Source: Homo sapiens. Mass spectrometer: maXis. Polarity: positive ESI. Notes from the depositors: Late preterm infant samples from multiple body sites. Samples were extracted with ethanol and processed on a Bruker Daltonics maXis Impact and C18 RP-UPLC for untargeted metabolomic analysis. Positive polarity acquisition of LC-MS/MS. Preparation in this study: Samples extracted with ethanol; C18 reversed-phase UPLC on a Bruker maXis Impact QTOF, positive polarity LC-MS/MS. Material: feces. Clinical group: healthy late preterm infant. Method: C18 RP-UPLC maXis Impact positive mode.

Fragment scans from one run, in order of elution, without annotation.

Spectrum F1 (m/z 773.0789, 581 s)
87.046/202, 99.082/267, 108.088/199, 115.076/357, 117.092/990, 157.107/378, 157.122/376, 175.134/790, 186.126/290, 233.177/404, 313.199/257, 331.211/226, 389.254/750, 447.296/999, 505.339/731, 506.341/246, 563.383/687, 621.421/606, 622.429/219, 679.465/520, 737.506/417, 771.525/583

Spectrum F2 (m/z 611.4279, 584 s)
117.093/18, 173.158/18, 309.279/16, 337.107/29, 423.364/54, 424.375/18, 429.293/13, 594.581/30, 608.167/14, 608.526/16, 609.345/341, 611.431/999

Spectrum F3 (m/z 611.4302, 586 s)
115.112/24, 133.086/16, 173.156/21, 231.192/15, 365.134/17, 609.343/267, 611.431/999

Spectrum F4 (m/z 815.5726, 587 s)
99.082/22, 117.094/39, 157.103/29, 157.123/18, 175.135/51, 186.125/42, 215.147/17, 233.175/21, 244.168/16, 331.210/16, 389.254/42, 447.295/58, 505.340/56, 563.377/46, 621.420/34, 622.421/17, 679.464/40, 737.508/31, 738.511/14, 795.550/24, 796.555/14, 815.570/999

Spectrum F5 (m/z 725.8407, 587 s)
117.092/84, 157.125/41, 175.136/54, 186.127/42, 371.246/33, 389.254/59, 409.276/67, 409.772/39, 438.291/88, 438.791/41, 447.300/100, 467.312/97, 496.341/57, 496.840/41, 505.332/55, 554.375/34, 554.882/36, 563.380/64, 621.422/50, 679.461/65, 723.493/34, 725.840/999

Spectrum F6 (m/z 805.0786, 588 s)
99.082/108, 115.076/182, 117.092/393, 157.122/246, 175.134/379, 186.125/140, 233.176/281, 331.214/116, 389.254/340, 447.298/347, 505.341/306, 506.343/126, 563.383/303, 564.387/113, 621.422/314, 679.468/284, 737.509/214, 738.508/113, 795.549/139, 802.897/757, 803.232/999, 803.568/843

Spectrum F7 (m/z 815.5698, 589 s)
99.082/13, 117.092/48, 157.105/23, 157.124/17, 175.135/37, 186.126/38, 215.147/12, 233.175/18, 313.202/17, 331.214/19, 389.255/47, 447.296/59, 505.339/50, 506.343/13, 563.381/48, 564.384/13, 621.424/39, 679.468/39, 680.473/14, 737.506/27, 795.550/27, 815.569/999

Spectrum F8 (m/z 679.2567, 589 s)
337.107/443, 338.110/96, 341.308/23, 365.139/999, 366.141/210, 367.144/32

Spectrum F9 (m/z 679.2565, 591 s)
337.107/487, 338.109/88, 365.139/999, 366.143/233, 367.146/34

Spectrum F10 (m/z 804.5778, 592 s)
99.081/262, 108.087/249, 115.076/454, 117.092/999, 157.105/291, 157.124/424, 175.134/786, 186.126/335, 233.176/413, 313.201/242, 331.212/293, 389.254/719, 447.296/764, 505.339/747, 563.381/641, 621.424/622, 622.425/265, 679.465/520, 680.467/236, 737.506/437, 795.553/399, 802.894/559

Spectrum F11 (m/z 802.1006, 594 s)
99.081/344, 115.076/318, 117.092/906, 157.107/299, 157.122/331, 175.134/688, 186.127/282, 233.175/479, 313.199/251, 331.212/225, 389.254/688, 447.297/803, 503.326/190, 505.338/566, 506.343/198, 563.383/565, 621.426/502, 622.425/229, 679.466/463, 737.509/424, 795.551/305, 800.548/999

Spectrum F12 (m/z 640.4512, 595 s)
115.114/23, 173.153/29, 174.160/18, 311.216/18, 337.108/40, 637.467/16, 637.547/18, 640.454/999

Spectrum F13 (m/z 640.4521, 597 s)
173.155/33, 637.414/19, 637.541/23, 638.445/15, 638.544/11, 640.452/999

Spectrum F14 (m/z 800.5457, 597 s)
87.047/42, 99.083/49, 115.077/50, 117.092/136, 157.122/76, 175.134/121, 233.177/52, 380.253/44, 389.254/102, 447.296/149, 467.314/55, 505.334/73, 506.344/49, 554.376/43, 563.385/63, 583.403/45, 621.424/115, 679.467/89, 737.505/88, 738.512/59, 795.560/62, 800.545/999

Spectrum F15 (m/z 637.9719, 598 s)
115.113/603, 117.090/533, 133.082/346, 173.154/999, 175.135/358, 211.093/325, 231.195/358, 635.437/533, 636.426/470

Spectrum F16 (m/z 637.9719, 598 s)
115.113/488, 117.093/535, 173.157/999, 264.267/573, 337.105/795, 634.117/360, 634.416/421, 635.417/526, 635.462/454

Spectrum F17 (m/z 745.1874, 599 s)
117.092/75, 175.133/77, 262.257/67, 380.249/73, 389.253/47, 409.272/67, 409.771/56, 438.288/76, 438.796/54, 447.295/67, 467.316/75, 467.814/53, 496.339/76, 505.343/92, 525.359/54, 554.381/44, 563.380/58, 621.420/78, 679.463/69, 737.511/76, 742.164/47, 745.185/999

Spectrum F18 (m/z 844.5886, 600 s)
99.081/29, 117.092/68, 157.106/32, 157.123/34, 175.134/46, 186.125/66, 215.148/17, 233.177/26, 244.167/26, 331.213/16, 389.254/52, 447.294/51, 505.338/61, 506.340/17, 563.379/65, 564.386/25, 621.423/58, 622.421/18, 679.462/51, 737.509/56, 795.554/26, 844.590/999

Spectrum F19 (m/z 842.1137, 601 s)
99.081/410, 117.091/929, 157.105/440, 157.122/324, 175.135/709, 186.127/479, 215.147/361, 233.176/577, 244.167/257, 273.186/201, 389.253/616, 447.295/999, 505.338/891, 563.381/799, 564.379/228, 621.423/856, 622.427/318, 679.464/607, 680.466/389, 737.512/506, 738.517/262, 795.546/561

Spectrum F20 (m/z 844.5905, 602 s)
117.092/58, 157.106/36, 175.135/50, 186.125/39, 215.146/18, 233.176/28, 244.169/30, 313.200/18, 389.254/54, 447.296/57, 505.340/57, 506.338/17, 563.380/61, 564.386/17, 621.424/59, 622.423/22, 679.463/47, 680.468/19, 737.507/43, 738.511/18, 795.553/34, 844.590/999

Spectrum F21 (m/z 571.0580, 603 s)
155.080/62, 174.074/85, 175.073/46, 203.093/38, 204.087/31, 207.018/36, 209.034/61, 232.114/55, 233.113/33, 249.064/54, 251.060/39, 261.134/39, 282.282/31, 307.107/52, 365.141/43, 389.254/52, 423.194/44, 447.297/58, 481.233/42, 505.344/49, 563.387/54, 571.058/999

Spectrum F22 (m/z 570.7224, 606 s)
117.091/32, 155.080/49, 174.073/114, 175.075/31, 203.094/67, 204.094/31, 209.032/54, 232.115/56, 233.116/46, 247.049/40, 249.063/68, 261.136/37, 282.281/38, 305.089/27, 307.105/50, 389.253/58, 447.297/52, 481.238/31, 505.337/43, 539.276/33, 563.379/60, 570.724/999

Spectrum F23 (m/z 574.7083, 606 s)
174.073/478, 203.096/205, 204.092/230, 209.035/307, 232.114/274, 247.050/331, 249.065/355, 261.136/141, 307.109/164, 337.106/194, 365.144/223, 389.248/149, 423.189/190, 447.296/199, 481.235/190, 505.340/199, 539.272/139, 563.381/301, 571.057/160, 571.393/999, 571.727/521, 572.056/209

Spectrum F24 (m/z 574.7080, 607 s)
174.073/664, 191.023/163, 203.096/218, 207.018/258, 247.046/195, 249.064/489, 305.096/178, 307.086/157, 307.109/265, 331.208/159, 337.107/272, 365.143/298, 389.256/192, 423.191/160, 447.296/246, 481.231/268, 505.343/304, 563.378/284, 571.063/351, 571.389/999, 571.729/693, 572.044/179

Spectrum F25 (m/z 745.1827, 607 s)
117.092/90, 175.135/53, 233.178/41, 313.198/46, 371.241/35, 380.251/70, 389.254/64, 409.271/60, 438.293/81, 447.296/84, 467.314/84, 467.814/59, 496.335/91, 505.341/55, 525.358/48, 563.380/45, 583.395/41, 621.423/57, 679.468/56, 737.503/81, 738.511/39, 745.188/999

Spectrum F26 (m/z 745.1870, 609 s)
117.092/44, 175.134/56, 186.125/38, 313.202/58, 351.225/46, 380.249/58, 389.255/83, 409.270/86, 409.773/49, 438.292/99, 438.793/58, 447.296/73, 467.313/100, 496.331/68, 505.338/56, 525.354/65, 563.378/57, 621.424/76, 679.461/67, 737.506/86, 738.506/43, 745.186/999

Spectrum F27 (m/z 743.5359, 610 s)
115.076/461, 117.092/811, 175.136/645, 186.125/501, 233.176/582, 389.253/854, 409.271/850, 409.771/449, 438.292/853, 438.794/611, 447.296/999, 467.312/936, 467.812/510, 496.334/869, 505.338/721, 525.354/673, 525.854/504, 554.379/721, 563.383/655, 621.420/666, 679.460/702, 737.506/836

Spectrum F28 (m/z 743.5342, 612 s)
117.091/745, 175.135/731, 351.225/533, 380.248/496, 389.252/508, 409.270/999, 409.772/599, 438.293/906, 438.790/495, 447.295/894, 467.316/981, 467.814/521, 496.335/742, 496.837/468, 505.337/812, 525.356/542, 525.859/472, 554.378/465, 563.379/610, 621.425/679, 679.464/756, 737.513/850

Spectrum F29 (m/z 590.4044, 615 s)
174.072/63, 175.072/59, 203.092/46, 204.096/24, 209.031/23, 232.115/42, 233.116/35, 247.046/29, 249.063/67, 261.138/25, 307.105/30, 331.213/23, 365.143/37, 380.250/25, 389.253/55, 423.195/24, 447.295/54, 467.312/24, 481.233/28, 505.336/54, 563.377/38, 590.405/999

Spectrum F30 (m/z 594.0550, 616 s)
174.073/171, 175.073/58, 203.095/117, 204.092/57, 209.033/123, 232.116/106, 233.114/60, 247.050/133, 249.064/226, 251.060/89, 261.138/71, 307.106/119, 365.142/91, 423.191/99, 447.296/123, 505.337/115, 539.277/68, 563.377/147, 590.406/279, 590.737/999, 591.074/515, 591.407/168

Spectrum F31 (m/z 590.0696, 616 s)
117.092/36, 155.080/32, 174.073/97, 175.072/38, 203.094/61, 204.093/35, 209.031/29, 232.116/73, 233.112/29, 247.050/41, 249.065/79, 251.059/25, 261.136/42, 307.107/44, 365.149/39, 389.254/59, 409.264/31, 447.297/67, 481.231/26, 505.337/71, 563.379/47, 590.070/999

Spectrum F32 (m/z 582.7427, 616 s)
117.092/338, 157.106/259, 174.074/318, 175.133/430, 203.094/204, 233.175/210, 313.201/321, 331.210/257, 342.222/200, 371.241/285, 380.250/482, 389.253/999, 409.271/308, 429.284/216, 438.291/480, 438.792/275, 447.295/747, 448.299/224, 467.314/344, 496.336/310, 505.341/485, 563.381/333

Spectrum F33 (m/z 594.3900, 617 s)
174.073/699, 175.070/265, 203.094/218, 204.092/178, 207.016/186, 209.034/309, 232.114/318, 247.047/270, 249.062/413, 251.059/193, 261.137/218, 307.106/277, 365.147/293, 423.192/198, 447.296/231, 481.233/197, 505.337/306, 539.276/192, 563.384/323, 590.735/384, 591.076/999, 591.408/549

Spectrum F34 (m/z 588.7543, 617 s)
117.092/500, 155.078/447, 161.086/258, 174.073/999, 175.071/258, 203.095/958, 204.092/317, 232.116/816, 233.113/402, 247.051/269, 249.065/444, 251.061/236, 261.136/296, 331.211/292, 365.148/277, 389.250/407, 438.292/449, 447.294/541, 467.813/255, 505.336/590, 558.021/384, 563.379/479

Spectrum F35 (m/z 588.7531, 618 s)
117.092/708, 155.080/820, 174.073/963, 175.070/446, 203.095/999, 204.092/693, 209.034/500, 232.115/902, 233.115/373, 249.063/777, 261.138/699, 290.159/373, 331.210/398, 365.142/431, 389.253/994, 447.297/846, 467.312/387, 467.807/372, 496.335/472, 505.339/831, 558.023/798, 563.379/825

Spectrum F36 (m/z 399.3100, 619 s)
109.102/60, 115.966/40, 116.972/34, 133.976/38, 163.075/38, 166.989/63, 172.172/36, 172.971/38, 190.992/31, 200.206/37, 241.020/54, 396.422/253, 397.427/131, 399.311/999

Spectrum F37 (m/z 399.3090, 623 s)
83.088/35, 95.087/52, 109.100/51, 115.963/63, 116.974/41, 133.975/51, 134.977/47, 147.119/45, 148.978/41, 166.986/132, 190.996/79, 223.012/69, 241.026/42, 396.421/183, 397.427/91, 399.312/999

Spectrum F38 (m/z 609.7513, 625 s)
81.033/25, 99.081/29, 117.092/50, 155.081/27, 174.075/86, 203.093/58, 209.030/33, 232.117/33, 247.049/35, 249.061/36, 261.133/35, 313.199/33, 351.225/33, 365.147/27, 380.244/27, 389.253/82, 423.192/44, 447.294/50, 496.341/40, 505.334/71, 563.382/62, 609.753/999

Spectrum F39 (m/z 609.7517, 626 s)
155.079/54, 174.074/150, 175.071/77, 203.094/154, 204.093/89, 209.034/51, 232.114/120, 233.114/82, 247.047/57, 249.063/116, 261.137/48, 262.137/47, 307.109/55, 365.150/65, 389.253/59, 423.192/44, 447.293/65, 505.342/69, 539.274/68, 563.379/95, 597.314/43, 609.752/999

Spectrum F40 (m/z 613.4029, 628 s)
174.073/418, 175.072/310, 203.094/451, 209.033/435, 232.115/330, 247.050/301, 249.065/427, 251.055/229, 261.137/232, 307.105/305, 365.145/249, 423.192/286, 481.232/266, 505.337/287, 539.273/235, 563.381/335, 597.318/195, 609.751/354, 610.086/999, 610.344/312, 610.417/517, 610.757/207

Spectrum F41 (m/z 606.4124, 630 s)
117.091/612, 155.081/450, 174.072/965, 175.070/633, 175.133/310, 203.093/772, 204.092/409, 232.115/999, 233.115/464, 249.063/573, 261.135/524, 262.136/285, 307.103/310, 389.255/586, 409.269/433, 409.774/306, 423.192/318, 438.292/396, 447.296/781, 467.814/285, 505.342/567, 563.380/296

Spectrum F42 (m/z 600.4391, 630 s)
117.092/589, 157.105/345, 175.132/424, 186.125/229, 313.199/321, 331.211/339, 351.225/310, 371.242/313, 380.248/687, 389.253/850, 409.272/699, 409.771/276, 438.290/585, 438.795/306, 447.296/999, 448.300/248, 467.311/384, 467.816/251, 496.336/402, 505.338/540, 525.352/351, 563.377/499

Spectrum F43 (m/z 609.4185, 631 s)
117.092/44, 155.079/62, 174.073/128, 175.071/47, 203.093/100, 204.092/65, 209.032/51, 232.115/117, 233.114/39, 247.050/55, 249.064/67, 261.137/59, 307.106/69, 365.144/40, 389.254/73, 423.191/44, 447.297/84, 505.337/56, 539.274/48, 563.380/75, 597.313/41, 609.417/999

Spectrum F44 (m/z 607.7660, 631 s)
155.081/459, 174.073/999, 175.072/439, 175.134/243, 203.094/836, 204.092/327, 232.114/728, 233.114/252, 249.065/480, 261.138/459, 313.200/268, 380.251/250, 389.251/575, 409.269/289, 423.193/229, 438.291/285, 447.297/683, 467.313/233, 481.237/278, 505.338/445, 539.273/308, 563.378/465

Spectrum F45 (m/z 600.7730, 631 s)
117.092/660, 157.106/268, 175.134/551, 233.175/317, 313.201/512, 331.210/449, 351.226/275, 371.241/274, 380.247/677, 380.750/292, 389.252/999, 409.270/660, 438.292/674, 438.794/375, 447.297/956, 448.301/377, 467.314/428, 467.812/291, 496.335/463, 505.340/747, 525.355/293, 563.379/476

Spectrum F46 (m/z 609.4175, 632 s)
117.092/45, 155.080/42, 174.073/81, 175.072/55, 203.094/78, 209.035/32, 232.115/77, 247.048/30, 249.064/57, 261.136/41, 305.092/27, 307.106/33, 331.212/32, 389.253/53, 409.268/27, 438.290/39, 447.295/95, 467.314/30, 481.230/27, 505.339/66, 563.381/72, 609.418/999

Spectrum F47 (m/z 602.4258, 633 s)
108.087/240, 115.076/257, 117.092/642, 155.080/274, 174.073/328, 175.133/375, 232.116/282, 313.200/316, 331.210/271, 351.230/481, 371.242/348, 380.248/432, 389.252/743, 409.270/504, 409.772/285, 438.290/524, 447.296/999, 467.312/474, 496.337/335, 505.338/624, 525.353/260, 563.381/593

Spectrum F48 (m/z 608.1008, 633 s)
117.091/537, 174.073/741, 175.072/325, 175.134/378, 203.094/999, 204.091/449, 232.115/708, 249.065/635, 261.136/432, 313.203/408, 331.212/301, 365.149/437, 380.248/339, 389.255/777, 409.272/500, 438.289/432, 447.294/917, 467.315/498, 496.333/339, 505.338/934, 563.378/720, 597.320/294

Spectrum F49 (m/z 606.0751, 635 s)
117.092/773, 155.079/329, 174.073/421, 175.133/491, 203.094/395, 232.118/588, 233.112/239, 249.063/254, 261.134/340, 313.199/425, 365.146/240, 380.249/434, 389.253/517, 409.269/241, 438.292/405, 438.796/277, 447.294/999, 467.313/408, 496.332/342, 505.339/534, 525.853/268, 563.382/427

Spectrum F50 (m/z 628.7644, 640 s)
117.090/37, 155.080/44, 174.076/33, 175.134/39, 203.093/66, 232.115/49, 261.134/31, 307.106/26, 331.211/25, 380.248/35, 389.250/52, 409.268/39, 409.773/34, 438.291/34, 447.294/85, 467.312/30, 496.336/42, 505.337/54, 525.354/26, 563.378/64, 621.423/51, 628.765/999

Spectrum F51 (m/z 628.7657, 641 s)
117.093/44, 155.080/46, 174.073/72, 175.135/38, 203.096/48, 232.114/55, 249.065/35, 261.135/46, 307.110/33, 351.233/29, 380.247/43, 389.255/60, 409.271/44, 438.292/35, 438.793/29, 447.297/108, 467.310/36, 496.330/38, 505.339/57, 563.378/71, 621.424/85, 628.765/999

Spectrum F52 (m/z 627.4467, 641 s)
117.093/215, 155.080/150, 174.073/202, 175.072/104, 175.135/153, 203.094/269, 232.115/328, 261.136/168, 290.156/154, 331.211/131, 380.246/123, 389.253/271, 409.272/162, 438.292/201, 447.297/269, 467.313/150, 505.340/248, 542.015/107, 563.377/200, 621.425/211, 622.427/124, 624.037/999

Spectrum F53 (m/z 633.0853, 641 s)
155.082/163, 174.072/245, 175.072/143, 203.093/223, 209.035/185, 232.117/332, 249.065/254, 261.135/144, 290.158/131, 307.109/129, 365.145/181, 423.192/117, 447.299/199, 481.233/116, 505.338/149, 563.381/158, 597.320/149, 621.421/203, 629.096/124, 629.436/999, 629.773/914, 630.103/483

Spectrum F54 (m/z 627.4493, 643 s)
117.092/261, 155.080/133, 174.073/314, 175.134/221, 186.128/137, 203.095/274, 232.117/224, 249.062/169, 261.138/179, 380.248/143, 389.254/326, 409.269/241, 438.289/182, 447.296/291, 448.300/124, 467.308/152, 496.330/130, 505.338/265, 563.383/189, 621.420/278, 624.036/999, 625.043/196

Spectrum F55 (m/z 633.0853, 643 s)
174.074/268, 175.071/153, 203.094/211, 209.032/191, 232.113/259, 249.064/314, 261.136/185, 307.104/150, 365.149/204, 423.190/150, 447.294/247, 481.233/162, 505.336/201, 539.271/190, 563.383/253, 597.313/161, 621.421/248, 629.101/161, 629.436/999, 629.771/905, 630.105/336, 630.440/159

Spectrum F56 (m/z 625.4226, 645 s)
393.972/22, 475.997/23, 477.992/40, 540.009/104, 558.020/37, 622.032/999, 623.036/235

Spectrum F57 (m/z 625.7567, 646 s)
117.092/28, 389.254/51, 393.971/35, 409.270/41, 415.976/33, 438.288/32, 447.295/59, 455.989/28, 467.313/31, 475.996/43, 477.990/57, 478.993/42, 505.340/45, 540.009/142, 541.013/82, 558.021/51, 559.018/28, 563.381/33, 621.426/43, 622.032/913, 623.036/999, 624.037/181

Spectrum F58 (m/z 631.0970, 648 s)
117.092/25, 174.073/47, 203.094/27, 209.031/29, 232.115/28, 247.048/27, 249.064/52, 251.060/25, 307.106/33, 365.150/26, 389.253/28, 447.296/44, 481.237/24, 505.336/37, 539.274/24, 563.380/42, 597.315/23, 621.422/38, 622.428/23, 628.766/901, 629.099/999, 629.434/527

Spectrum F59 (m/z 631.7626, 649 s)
117.092/26, 174.073/38, 203.094/32, 209.033/25, 232.117/32, 247.049/23, 249.065/42, 307.110/24, 365.149/42, 423.190/37, 447.299/27, 481.235/21, 505.333/35, 563.382/41, 597.315/20, 621.420/48, 628.765/984, 629.100/999, 629.434/652, 629.769/264, 630.102/98

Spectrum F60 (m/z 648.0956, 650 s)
117.091/47, 174.074/148, 175.071/45, 184.078/56, 203.092/89, 232.115/138, 261.132/67, 262.136/71, 264.270/84, 290.154/52, 337.108/999, 338.107/100, 389.254/84, 438.290/56, 447.297/67, 505.341/52, 525.350/57, 554.380/46, 563.385/51, 597.315/64, 612.918/45, 621.421/71

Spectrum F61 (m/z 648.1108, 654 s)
115.076/28, 117.092/62, 155.081/41, 157.105/32, 175.134/40, 186.124/29, 203.094/39, 232.114/31, 249.064/32, 337.106/232, 371.243/32, 389.253/79, 409.272/54, 409.771/28, 438.293/40, 447.294/122, 467.312/45, 496.332/37, 505.337/90, 563.380/63, 621.423/78, 648.113/999

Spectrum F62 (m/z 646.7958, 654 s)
99.082/189, 117.091/409, 157.105/206, 157.123/188, 175.132/243, 203.091/279, 232.115/415, 261.138/205, 313.202/196, 337.108/999, 380.247/351, 389.251/496, 409.269/245, 438.289/310, 438.792/186, 447.295/698, 467.309/282, 496.336/275, 505.338/500, 525.352/255, 563.384/534, 621.421/556

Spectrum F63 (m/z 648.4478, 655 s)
115.077/23, 117.093/28, 174.072/46, 175.134/34, 186.124/29, 203.094/36, 232.116/25, 249.064/31, 313.198/27, 337.106/155, 389.253/79, 409.271/61, 438.291/53, 447.294/76, 467.310/42, 496.328/25, 496.835/24, 505.337/71, 525.858/23, 563.380/55, 621.424/57, 648.447/999
